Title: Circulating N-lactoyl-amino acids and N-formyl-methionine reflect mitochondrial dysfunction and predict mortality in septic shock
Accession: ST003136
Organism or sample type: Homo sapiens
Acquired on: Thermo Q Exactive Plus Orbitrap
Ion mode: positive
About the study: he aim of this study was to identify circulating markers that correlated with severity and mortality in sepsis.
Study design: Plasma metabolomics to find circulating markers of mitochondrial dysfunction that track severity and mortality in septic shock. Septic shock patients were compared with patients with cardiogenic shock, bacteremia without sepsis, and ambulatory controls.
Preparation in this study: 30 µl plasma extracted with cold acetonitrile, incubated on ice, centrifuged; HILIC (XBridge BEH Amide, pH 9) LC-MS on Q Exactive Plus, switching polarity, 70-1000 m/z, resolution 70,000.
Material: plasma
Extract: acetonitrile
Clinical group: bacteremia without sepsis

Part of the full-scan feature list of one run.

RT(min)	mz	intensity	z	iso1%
5.04	217.056	1.7e5	-	-
5.04	131.082	1.6e5	-	-
5.04	263.056	1.1e5	-	-
5.04	169.058	1.1e5	-	-
5.04	219.019	1.1e5	-	-
5.04	225.207	6.6e4	-	-
5.06	395.156	7.4e5	-	-
5.06	167.074	4.9e5	-	-
5.06	390.105	2.6e5	-	-
5.06	219.047	1.9e5	-	-
5.06	541.083	1.8e5	-	-
5.06	225.068	1.5e5	-	-
5.06	187.079	1.3e5	-	-
5.06	116.756	1.2e5	-	-
5.06	227.045	1.1e5	-	-
5.06	394.152	7.8e4	-	-
5.08	158.067	5.1e5	-	-
5.08	302.072	5.1e5	-	-
5.08	178.053	3.5e5	-	-
5.08	403.142	3.2e5	-	-
5.08	227.083	2.9e5	-	-
5.08	157.097	2.9e5	-	-
5.08	249.096	2.6e5	-	-
5.08	396.126	2.6e5	-	-
5.08	481.132	2.6e5	-	-
5.08	139.988	2.4e5	-	-
5.08	299.062	2.4e5	-	-
5.08	218.093	2.3e5	-	-
5.08	305.082	2.2e5	-	-
5.08	245.150	2.0e5	-	-
5.08	102.055	2.0e5	-	-
5.08	232.554	1.8e5	-	-
5.08	254.066	1.7e5	-	-
5.08	229.544	1.6e5	-	-
5.08	164.128	1.5e5	-	-
5.08	215.139	1.5e5	-	-
5.08	176.128	1.5e5	-	-
5.08	264.570	1.4e5	-	-
5.08	180.538	1.3e5	-	-
5.08	236.102	1.0e5	-	-
5.08	103.050	1.0e5	-	-
5.08	202.102	9.0e4	-	-
5.08	794.887	7.5e4	-	-
5.08	233.552	7.5e4	-	-
5.08	525.121	7.2e4	-	-
5.08	142.086	6.3e4	-	-
5.08	111.092	5.1e4	-	-
5.08	315.087	4.4e4	-	-
5.10	174.957	4.3e5	-	-
5.10	221.063	4.2e5	-	-
5.10	119.049	2.4e5	-	-
5.10	118.091	1.8e5	-	-
5.10	147.044	1.8e5	-	-
5.10	648.334	1.8e5	-	-
5.10	224.095	1.2e5	-	-
5.10	128.107	1.1e5	-	-
5.10	303.070	1.1e5	-	-
5.10	178.949	6.9e4	-	-
5.10	178.035	6.3e4	-	-
5.10	221.030	5.4e4	-	-
5.12	117.068	8.3e5	-	-
5.12	80.948	5.7e5	-	-
5.12	123.044	4.3e5	-	-
5.12	261.088	2.7e5	-	-
5.12	119.016	2.6e5	-	-
5.12	174.087	2.4e5	-	-
5.12	243.095	2.1e5	-	-
5.12	82.945	1.9e5	-	-
5.12	202.958	1.7e5	-	-
5.12	388.133	1.3e5	-	-
5.12	166.081	1.1e5	-	-
5.12	217.980	9.3e4	-	-
5.12	261.011	8.9e4	-	-
5.12	331.130	8.8e4	-	-
5.12	208.973	8.8e4	-	-
5.12	241.129	8.5e4	-	-
5.12	89.035	7.6e4	-	-
5.12	72.044	7.3e4	-	-
5.12	120.056	6.6e4	-	-
5.14	272.076	6.5e5	-	-
5.14	188.071	2.6e5	-	-
5.14	186.076	2.4e5	-	-
5.14	221.113	2.2e5	-	-
5.14	160.025	2.1e5	-	-
5.14	96.044	2.0e5	-	-
5.14	392.104	1.8e5	-	-
5.14	215.984	1.7e5	-	-
5.14	176.953	1.7e5	-	-
5.14	126.055	1.7e5	-	-
5.14	160.060	1.5e5	-	-
5.14	150.077	1.5e5	-	-
5.14	196.082	1.4e5	-	-
5.14	178.071	1.2e5	-	-
5.14	95.049	9.2e4	-	-
5.14	145.108	9.1e4	-	-
5.14	88.039	7.9e4	-	-
5.14	203.088	7.8e4	-	-
5.14	183.549	7.5e4	-	-
5.14	201.087	6.9e4	-	-
5.14	113.071	5.8e4	-	-
5.16	166.086	7.6e5	1	11
5.16	141.066	7.1e5	-	-
5.16	157.061	6.4e5	-	-
5.16	150.058	5.9e5	-	-
5.16	111.020	5.2e5	-	-
5.16	161.092	4.9e5	-	-
5.16	102.045	4.5e5	-	-
5.16	203.114	3.9e5	-	-
5.16	144.982	3.3e5	-	-
5.16	130.050	3.3e5	-	-
5.16	205.097	3.3e5	-	-
5.16	120.081	3.2e5	-	-
5.16	144.066	3.1e5	-	-
5.16	109.029	3.0e5	-	-
5.16	239.106	2.6e5	-	-
5.16	197.053	2.0e5	-	-
5.16	156.077	2.0e5	-	-
5.16	133.032	1.8e5	-	-
5.16	386.146	1.7e5	-	-
5.16	175.071	1.7e5	-	-
5.16	112.018	1.6e5	-	-
5.16	184.133	1.6e5	-	-
5.16	115.049	1.5e5	-	-
5.16	392.166	1.5e5	-	-
5.16	163.036	1.5e5	-	-
5.16	203.102	1.5e5	-	-
5.16	123.055	1.4e5	-	-
5.16	184.072	1.4e5	-	-
5.16	224.113	1.3e5	-	-
5.16	337.142	1.2e5	-	-
5.16	156.991	1.1e5	-	-
5.16	133.105	1.1e5	-	-
5.16	161.023	1.0e5	-	-
5.16	81.034	1.0e5	-	-
5.16	86.050	9.8e4	-	-
5.16	454.601	9.7e4	-	-
5.16	115.050	9.4e4	-	-
5.16	246.145	8.7e4	-	-
5.16	158.045	8.4e4	-	-
5.16	142.050	8.3e4	-	-
5.16	408.179	7.6e4	-	-
5.16	86.032	7.3e4	-	-
5.16	346.020	6.4e4	-	-
5.16	246.063	6.4e4	-	-
5.16	346.009	6.0e4	-	-
5.16	103.054	5.7e4	-	-
5.16	758.569	5.3e4	-	-
5.16	158.081	5.2e4	-	-
5.16	279.159	4.8e4	-	-
5.16	158.986	4.8e4	-	-
5.16	101.060	4.6e4	-	-
5.18	151.070	8.6e5	1	13
5.18	97.028	8.5e5	-	-
5.18	127.039	8.2e5	-	-
5.18	317.056	7.2e5	1	14
5.18	163.060	7.0e5	1	9
5.18	168.096	5.7e5	-	-
5.18	105.074	5.1e5	-	-
5.18	147.076	4.4e5	-	-
5.18	370.064	4.2e5	-	-
5.18	169.080	3.5e5	-	-
5.18	241.070	2.9e5	-	-
5.18	133.059	2.8e5	-	-
5.18	365.105	2.5e5	-	-
5.18	371.125	2.3e5	-	-
5.18	185.103	2.0e5	-	-
5.18	116.028	1.6e5	-	-
5.18	360.150	1.6e5	-	-
5.18	99.044	1.5e5	-	-
5.18	150.086	1.5e5	-	-
5.18	146.980	1.4e5	-	-
5.18	203.148	1.4e5	-	-
5.18	261.102	1.1e5	-	-
5.18	206.122	8.6e4	-	-
5.18	209.090	8.5e4	-	-
5.18	76.039	7.3e4	-	-
5.18	104.053	7.2e4	-	-
5.18	209.092	7.1e4	-	-
5.18	115.039	6.0e4	-	-
5.18	402.146	5.8e4	-	-
5.20	196.095	3.0e5	-	-
5.20	281.164	1.9e5	-	-
5.20	115.964	6.8e4	-	-
5.20	131.534	6.4e4	-	-
5.20	255.101	4.0e4	-	-
5.22	148.097	8.2e5	-	-
5.22	132.066	7.4e5	-	-
5.22	80.050	5.8e5	-	-
5.22	402.054	2.6e5	-	-
5.22	285.116	2.4e5	-	-
5.22	339.038	2.3e5	-	-
5.22	421.151	2.2e5	-	-
5.22	247.060	2.1e5	-	-
5.22	188.092	1.4e5	-	-
5.22	415.132	1.3e5	-	-
5.22	409.112	1.2e5	-	-
5.22	111.055	1.0e5	-	-
5.22	119.086	6.8e4	-	-
5.22	199.181	6.8e4	-	-
5.22	124.039	5.3e4	-	-
5.22	138.066	5.1e4	-	-
5.22	191.139	5.0e4	-	-
5.22	126.091	4.5e4	-	-
5.22	158.118	4.2e4	-	-
5.24	343.063	6.7e5	-	-
5.24	127.032	6.6e5	-	-
5.24	231.094	5.9e5	-	-
5.24	327.042	3.2e5	-	-
5.24	184.095	2.6e5	-	-
5.24	164.092	1.5e5	-	-
5.24	547.103	1.2e5	-	-
5.24	314.147	5.4e4	-	-
5.24	142.123	5.4e4	-	-
5.26	372.136	5.8e5	-	-
5.26	208.088	4.5e5	-	-
5.26	128.071	3.7e5	-	-
5.26	274.060	3.2e5	-	-
5.26	178.041	2.9e5	-	-
5.26	165.009	2.3e5	-	-
5.26	81.045	1.9e5	-	-
5.26	288.101	1.8e5	-	-
5.26	310.036	1.8e5	-	-
5.26	132.077	1.4e5	-	-
5.26	321.082	1.3e5	-	-
5.26	146.092	1.2e5	-	-
5.26	107.090	1.0e5	-	-
5.26	191.103	7.0e4	-	-
5.26	197.001	5.7e4	-	-
5.26	110.060	5.2e4	-	-
5.28	127.050	8.1e5	-	-
5.28	229.088	7.1e5	-	-
5.28	263.074	4.7e5	-	-
5.28	479.150	4.3e5	1	21
5.28	147.113	2.9e5	-	-
5.28	205.118	1.9e5	-	-
5.28	251.070	1.6e5	-	-
5.28	190.107	1.2e5	-	-
5.28	288.087	1.1e5	-	-
5.28	228.098	1.1e5	-	-
5.28	210.073	1.0e5	-	-
5.28	243.134	7.7e4	-	-
5.28	255.091	7.2e4	-	-
5.28	87.046	5.9e4	-	-
5.28	195.074	5.8e4	-	-
5.28	315.087	5.6e4	-	-
5.28	135.080	5.2e4	-	-
5.28	230.140	4.8e4	-	-
5.28	392.287	4.6e4	-	-
5.28	283.083	4.3e4	-	-
5.28	312.050	4.2e4	-	-
5.29	114.091	7.7e5	-	-
5.29	169.036	6.0e5	-	-
5.29	202.069	5.7e5	-	-
5.29	318.095	4.2e5	-	-
5.29	307.026	3.1e5	-	-
5.29	268.072	2.9e5	-	-
5.29	307.138	2.9e5	-	-
5.29	324.115	2.5e5	-	-
5.29	248.976	1.6e5	-	-
5.29	120.066	1.6e5	-	-
5.29	125.071	1.6e5	-	-
5.29	334.139	1.5e5	-	-
5.29	313.046	1.5e5	-	-
5.29	267.065	1.4e5	-	-
5.29	170.092	1.4e5	-	-
5.29	413.096	1.4e5	-	-
5.29	245.161	1.3e5	-	-
5.29	110.071	1.2e5	-	-
5.29	194.102	1.0e5	-	-
5.29	175.119	9.8e4	-	-
5.29	306.030	9.4e4	-	-
5.29	330.098	8.7e4	-	-
5.29	182.092	8.4e4	-	-
5.29	101.071	7.2e4	-	-
5.29	97.040	6.8e4	-	-
5.29	261.077	6.5e4	-	-
5.29	219.048	6.2e4	-	-
5.29	95.060	5.5e4	-	-
5.29	360.127	5.4e4	-	-
5.29	265.116	5.0e4	-	-
5.29	205.086	4.9e4	-	-
5.29	122.071	4.8e4	-	-
5.29	172.097	4.6e4	-	-
5.29	159.970	4.4e4	-	-
5.29	329.005	4.4e4	-	-
5.29	97.076	3.9e4	-	-
5.31	212.999	7.1e5	-	-
5.31	233.063	5.2e5	-	-
5.31	295.129	4.4e5	-	-
5.31	417.198	3.3e5	-	-
5.31	85.040	2.4e5	-	-
5.31	430.162	1.8e5	-	-
5.31	270.958	1.8e5	-	-
5.31	234.981	1.2e5	-	-
5.31	263.056	1.1e5	-	-
5.31	254.026	8.3e4	-	-
5.31	187.144	6.6e4	-	-
5.31	310.131	4.8e4	-	-
5.31	259.061	4.4e4	-	-
5.31	93.022	3.8e4	-	-
5.31	136.062	3.6e4	-	-
5.33	75.055	2.6e5	-	-
5.33	104.992	1.5e5	-	-
5.33	230.186	8.9e4	-	-
5.33	107.967	7.6e4	-	-
5.33	87.046	6.4e4	-	-
5.33	73.076	5.1e4	-	-
5.33	190.119	4.3e4	-	-
5.35	117.066	8.1e5	1	7
5.35	144.928	6.8e5	-	-
5.35	128.953	6.4e5	-	-
5.35	104.107	4.5e5	-	-
5.35	93.065	4.1e5	-	-
5.35	161.092	4.0e5	-	-
5.35	159.076	3.4e5	-	-
5.35	131.082	2.8e5	-	-
5.35	96.922	1.7e5	-	-
5.35	228.974	5.9e4	-	-
5.35	130.159	4.5e4	-	-
5.35	88.022	3.0e4	-	-
5.37	201.117	7.5e5	-	-
5.37	166.086	5.9e5	-	-
5.37	194.118	5.6e5	-	-
5.37	160.097	3.4e5	-	-
5.37	228.080	3.2e5	-	-
5.37	375.098	2.4e5	-	-
5.37	218.043	2.0e5	-	-
5.37	227.045	2.0e5	-	-
5.37	143.082	1.9e5	-	-
5.37	224.043	1.8e5	-	-
5.37	446.135	1.3e5	-	-
5.37	76.076	5.3e4	-	-
5.37	213.160	2.6e4	-	-
5.40	162.899	2.7e5	-	-
5.40	78.956	2.5e5	-	-
5.42	476.744	2.6e5	-	-
5.42	378.786	2.1e5	-	-
5.42	414.744	2.0e5	-	-
5.42	200.068	2.0e5	-	-
5.42	402.098	9.4e4	-	-
5.42	478.743	8.1e4	-	-
5.43	256.982	9.2e5	-	-
5.43	263.003	5.1e5	-	-
5.43	166.951	4.8e5	-	-
5.43	412.764	4.0e5	-	-
5.43	136.932	3.2e5	-	-
5.43	220.942	2.6e5	-	-
5.43	232.074	2.3e5	-	-
5.43	572.741	2.1e5	-	-
5.43	414.762	1.8e5	-	-
5.43	193.998	1.6e5	-	-
5.43	140.918	1.5e5	-	-
5.43	306.007	1.5e5	-	-
5.43	476.763	1.5e5	-	-
5.43	267.111	1.5e5	-	-
5.43	317.004	1.5e5	-	-
5.43	314.845	1.3e5	-	-
5.43	258.981	1.3e5	-	-
5.43	179.982	1.2e5	-	-
5.43	276.908	1.2e5	-	-
5.43	574.721	9.6e4	-	-
5.43	334.815	9.2e4	-	-
5.43	196.961	8.7e4	-	-
5.45	122.925	9.1e5	-	-
5.45	668.737	5.7e5	1	32
5.45	336.872	4.9e5	-	-
5.45	570.762	4.0e5	-	-
5.45	608.717	3.6e5	-	-
5.45	136.957	3.4e5	-	-
5.45	356.855	2.8e5	-	-
5.45	670.716	2.3e5	-	-
5.45	94.933	2.1e5	-	-
5.45	510.740	1.8e5	-	-
5.45	454.832	1.8e5	-	-
5.45	534.786	1.7e5	-	-
5.45	124.923	1.5e5	-	-
5.45	123.920	1.3e5	-	-
5.45	308.850	1.3e5	-	-
5.45	808.649	1.1e5	-	-
5.45	178.865	9.5e4	-	-
5.45	180.878	9.5e4	-	-
5.45	476.782	7.4e4	-	-
5.47	414.897	8.4e5	-	-
5.47	822.779	7.8e5	-	-
5.47	318.879	7.6e5	-	-
5.47	862.714	7.5e5	1	34
5.47	630.823	7.4e5	-	-
5.47	630.782	7.3e5	-	-
5.47	214.084	6.0e5	-	-
5.47	960.691	5.5e5	-	-
5.47	388.860	5.5e5	-	-
5.47	512.874	5.4e5	-	-
5.47	766.713	5.1e5	-	-
5.47	220.902	5.0e5	-	-
5.47	274.910	4.9e5	-	-
5.47	824.778	4.9e5	-	-
5.47	428.795	4.8e5	-	-
5.47	532.806	4.7e5	-	-
5.47	474.784	4.3e5	-	-
5.47	962.686	4.2e5	-	-
